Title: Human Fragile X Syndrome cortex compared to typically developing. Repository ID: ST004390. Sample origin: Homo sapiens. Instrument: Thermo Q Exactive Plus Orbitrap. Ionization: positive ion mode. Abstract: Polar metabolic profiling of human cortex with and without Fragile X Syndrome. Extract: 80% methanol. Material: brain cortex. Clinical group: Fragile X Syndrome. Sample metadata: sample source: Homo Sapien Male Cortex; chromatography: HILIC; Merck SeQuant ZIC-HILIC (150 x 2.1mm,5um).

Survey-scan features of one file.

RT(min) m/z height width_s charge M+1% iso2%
5.19 172.097 4.9e5 26 - - -
5.19 181.010 4.8e5 24 - - -
5.19 127.123 2.9e5 10 - - -
5.19 208.099 2.8e5 10 - - -
5.19 462.175 2.5e5 16 - - -
5.19 210.114 1.7e5 11 - - -
5.19 193.088 1.7e5 13 - - -
5.19 303.095 1.3e5 20 - - -
5.19 74.098 1.1e5 13 - - -
5.19 182.081 1.0e5 16 - - -
5.19 89.108 9.9e4 14 - - -
5.19 146.060 9.8e4 16 - - -
5.19 170.100 9.3e4 14 - - -
5.22 137.031 5.6e5 13 - - -
5.22 137.065 4.5e5 14 - - -
5.22 416.373 3.3e5 31 - - -
5.22 123.040 2.2e5 66 - - -
5.22 159.020 1.9e5 10 - - -
5.22 203.048 1.5e5 17 - - -
5.22 82.014 1.4e5 29 - - -
5.22 295.075 1.1e5 11 - - -
5.22 370.115 1.1e5 11 - - -
5.22 269.059 1.0e5 9 - - -
5.22 134.060 1.0e5 16 - - -
5.22 221.092 9.2e4 26 - - -
5.22 297.242 6.3e4 17 - - -
5.24 115.123 6.5e5 44 - - -
5.24 138.051 5.8e5 7 - - -
5.24 74.072 4.8e5 14 - - -
5.24 152.071 4.1e5 20 - - -
5.24 183.185 2.6e5 9 - - -
5.24 114.128 2.6e5 6 - - -
5.24 94.066 2.5e5 27 - - -
5.24 122.097 2.5e5 7 - - -
5.24 90.092 2.3e5 21 - - -
5.24 134.106 1.5e5 18 - - -
5.24 175.999 9.3e4 11 - - -
5.24 148.097 6.7e4 21 - - -
5.26 85.029 3.3e5 11 - - -
5.26 372.186 2.1e5 13 - - -
5.26 136.076 1.3e5 23 - - -
5.26 431.091 1.2e5 11 - - -
5.26 126.091 9.5e4 9 - - -
5.29 209.092 5.5e5 18 - - -
5.29 169.097 4.5e5 20 - - -
5.29 132.097 1.7e5 10 - - -
5.29 328.160 9.7e4 21 - - -
5.29 140.071 6.8e4 17 - - -
5.29 284.331 6.5e4 23 - - -
5.31 204.112 3.4e5 10 - - -
5.31 224.038 9.7e4 14 - - -
5.31 305.122 7.9e4 7 - - -
5.31 228.117 4.6e4 9 - - -
5.33 98.097 4.3e5 23 - - -
5.33 277.096 3.2e5 18 - - -
5.33 192.065 2.4e5 20 - - -
5.33 245.149 1.5e5 16 - - -
5.36 159.021 1.7e5 14 - - -
5.36 132.106 1.6e5 17 - - -
5.36 426.147 8.1e4 13 - - -
5.36 207.130 7.6e4 26 - - -
5.36 165.062 7.4e4 26 - - -
5.36 210.095 6.7e4 17 - - -
5.38 172.146 4.0e4 17 - - -
5.41 72.081 5.9e5 13 - - -
5.41 243.170 1.8e5 27 - - -
5.41 268.090 1.4e5 20 - - -
5.41 143.154 1.2e5 33 - - -
5.41 196.984 7.7e4 24 - - -
5.41 204.090 5.8e4 16 - - -
5.41 269.124 4.9e4 11 - - -
5.41 380.094 3.5e4 10 - - -
5.43 204.133 4.6e5 33 - - -
5.43 204.131 3.9e5 31 - - -
5.43 98.097 3.9e5 24 - - -
5.43 144.105 9.3e4 9 - - -
5.43 85.076 6.8e4 10 - - -
5.43 284.064 4.7e4 14 - - -
5.45 204.136 1.9e5 27 - - -
5.45 144.982 1.6e5 7 - - -
5.45 202.118 1.5e5 34 - - -
5.45 377.117 9.4e4 18 - - -
5.45 86.094 8.4e4 16 - - -
5.45 132.109 7.1e4 13 - - -
5.45 340.393 5.9e4 31 - - -
5.45 160.108 5.2e4 13 - - -
5.45 186.108 4.9e4 9 - - -
5.45 263.061 4.6e4 11 - - -
5.45 95.086 3.8e4 11 - - -
5.45 102.066 3.3e4 14 - - -
5.48 85.029 6.2e5 7 1 5 -
5.48 143.041 2.2e5 17 - - -
5.48 285.062 1.5e5 21 - - -
5.48 204.106 1.1e5 16 - - -
5.48 156.150 5.7e4 24 - - -
5.48 404.129 5.0e4 10 - - -
5.50 204.113 5.4e5 20 - - -
5.50 145.049 2.3e5 33 - - -
5.50 239.102 1.0e5 40 - - -
5.50 153.139 3.6e4 9 - - -
5.52 213.138 6.7e4 13 - - -
5.52 192.138 5.9e4 23 - - -
5.52 168.077 5.2e4 14 - - -
5.52 145.039 4.4e4 10 - - -
5.52 79.022 3.6e4 9 - - -
5.55 140.068 3.5e5 18 - - -
5.55 232.075 1.8e5 34 - - -
5.55 205.121 1.8e5 14 - - -
5.55 203.074 1.5e5 17 - - -
5.55 184.068 1.5e5 20 - - -
5.55 124.036 1.2e5 37 - - -
5.55 303.191 8.5e4 14 - - -
5.55 443.082 7.8e4 13 - - -
5.55 208.043 6.3e4 23 - - -
5.55 229.191 5.1e4 10 - - -
5.55 113.071 4.7e4 13 - - -
5.57 85.029 5.4e5 13 - - -
5.57 151.144 1.4e5 14 - - -
5.57 408.148 1.1e5 11 - - -
5.57 309.030 7.6e4 19 - - -
5.57 294.060 5.6e4 14 - - -
5.57 180.067 3.1e4 21 - - -
5.59 204.114 5.3e5 20 - - -
5.59 204.115 4.6e5 11 - - -
5.59 121.072 2.5e5 23 - - -
5.59 118.082 2.2e5 9 - - -
5.59 321.202 1.9e5 13 - - -
5.59 204.094 1.1e5 11 - - -
5.59 215.223 4.8e4 11 - - -
5.62 104.053 2.4e5 6 - - -
5.62 177.135 6.9e4 21 - - -
5.62 319.140 5.6e4 9 - - -
5.64 293.056 3.8e5 24 - - -
5.64 182.165 3.7e5 184 - - -
5.64 204.153 1.3e5 20 - - -
5.64 204.142 9.9e4 16 - - -
5.64 561.136 8.0e4 17 - - -
5.64 204.028 5.8e4 20 - - -
5.64 559.168 5.4e4 9 - - -
5.64 272.185 4.5e4 16 - - -
5.64 193.122 4.4e4 16 - - -
5.67 243.185 6.7e5 10 - - -
5.67 183.186 6.0e5 7 - - -
5.67 141.139 5.1e5 165 1 13 -
5.67 172.112 3.9e5 6 - - -
5.67 167.154 3.0e5 6 - - -
5.67 94.066 3.0e5 6 - - -
5.67 165.139 2.7e5 11 - - -
5.67 159.100 2.7e5 7 - - -
5.67 193.155 2.4e5 24 - - -
5.67 122.097 2.2e5 6 - - -
5.67 143.118 2.1e5 6 - - -
5.67 125.107 1.7e5 20 - - -
5.67 99.092 9.1e4 14 - - -
5.67 118.123 8.7e4 24 - - -
5.67 393.297 8.2e4 6 - - -
5.67 109.076 7.5e4 19 - - -
5.67 204.103 7.4e4 24 - - -
5.67 108.081 6.9e4 16 - - -
5.67 116.127 5.2e4 21 - - -
5.67 180.077 4.4e4 10 - - -
5.69 382.147 3.7e5 17 - - -
5.69 328.136 2.6e5 13 - - -
5.69 118.099 1.7e5 11 - - -
5.69 211.200 9.8e4 87 - - -
5.69 510.163 9.2e4 17 - - -
5.69 539.155 7.9e4 11 - - -
5.69 503.161 6.1e4 13 - - -
5.69 186.087 6.1e4 13 - - -
5.69 536.169 5.1e4 14 - - -
5.71 118.082 6.1e5 14 - - -
5.71 538.172 3.1e5 19 - - -
5.71 328.160 1.5e5 14 - - -
5.71 257.053 1.4e5 33 - - -
5.71 152.057 1.3e5 17 - - -
5.71 118.072 1.2e5 19 - - -
5.71 118.076 1.2e5 16 - - -
5.71 140.016 1.1e5 17 - - -
5.71 159.059 1.0e5 19 - - -
5.71 188.176 9.7e4 46 - - -
5.71 118.044 8.7e4 16 - - -
5.71 166.097 6.7e4 24 - - -
5.71 257.074 5.9e4 13 - - -
5.74 118.079 1.7e5 16 - - -
5.74 118.094 1.3e5 13 - - -
5.74 106.087 1.3e5 21 - - -
5.74 502.409 8.7e4 10 - - -
5.74 269.059 7.0e4 11 - - -
5.74 273.070 6.5e4 11 - - -
5.74 115.095 5.5e4 13 - - -
5.74 159.157 5.2e4 33 - - -
5.74 193.133 4.2e4 26 - - -
5.76 130.086 6.3e5 17 - - -
5.76 110.072 2.9e5 16 - - -
5.76 235.165 2.2e5 21 - - -
5.76 313.052 1.2e5 31 - - -
5.76 581.132 8.0e4 24 - - -
5.76 134.109 6.0e4 16 - - -
5.78 210.196 6.4e5 177 - - -
5.78 509.160 4.1e5 16 - - -
